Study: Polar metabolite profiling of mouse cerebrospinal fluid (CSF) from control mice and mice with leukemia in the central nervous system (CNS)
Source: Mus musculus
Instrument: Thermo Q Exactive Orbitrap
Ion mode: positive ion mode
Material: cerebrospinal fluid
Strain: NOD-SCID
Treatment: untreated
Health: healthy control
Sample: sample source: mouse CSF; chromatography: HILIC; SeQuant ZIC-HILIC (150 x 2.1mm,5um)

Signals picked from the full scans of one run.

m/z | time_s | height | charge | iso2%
280.175 | 180 | 1.6e6 | 1 | -
140.070 | 180 | 1.5e6 | - | -
178.097 | 180 | 1.3e6 | - | -
156.078 | 180 | 1.1e6 | - | -
108.068 | 180 | 1.1e6 | - | -
267.118 | 180 | 1.0e6 | - | -
323.086 | 180 | 9.9e5 | 1 | -
109.076 | 180 | 9.5e5 | - | -
123.050 | 180 | 6.3e5 | - | -
204.050 | 180 | 6.2e5 | - | -
148.087 | 180 | 5.9e5 | - | -
163.067 | 180 | 5.7e5 | - | -
428.274 | 180 | 5.5e5 | - | -
124.039 | 180 | 5.2e5 | - | -
191.081 | 180 | 5.1e5 | - | -
448.992 | 180 | 4.7e5 | - | -
222.061 | 180 | 4.3e5 | - | -
324.146 | 180 | 4.2e5 | - | -
275.105 | 180 | 3.9e5 | - | -
280.138 | 180 | 3.8e5 | - | -
267.049 | 180 | 3.6e5 | - | -
763.987 | 180 | 3.0e5 | - | -
265.081 | 180 | 2.6e5 | - | -
194.044 | 180 | 2.6e5 | - | -
470.296 | 180 | 2.5e5 | - | -
436.341 | 180 | 2.5e5 | - | -
343.122 | 180 | 2.4e5 | - | -
176.082 | 180 | 2.4e5 | - | -
252.086 | 180 | 2.3e5 | - | -
351.081 | 180 | 1.9e5 | - | -
708.509 | 180 | 1.9e5 | - | -
242.065 | 181 | 7.4e5 | - | -
297.161 | 181 | 7.1e5 | - | -
155.087 | 181 | 6.7e5 | - | -
235.117 | 181 | 5.7e5 | - | -
193.061 | 181 | 5.5e5 | - | -
265.070 | 181 | 5.3e5 | - | -
762.996 | 181 | 4.6e5 | - | -
123.061 | 181 | 3.5e5 | - | -
252.144 | 181 | 3.2e5 | - | -
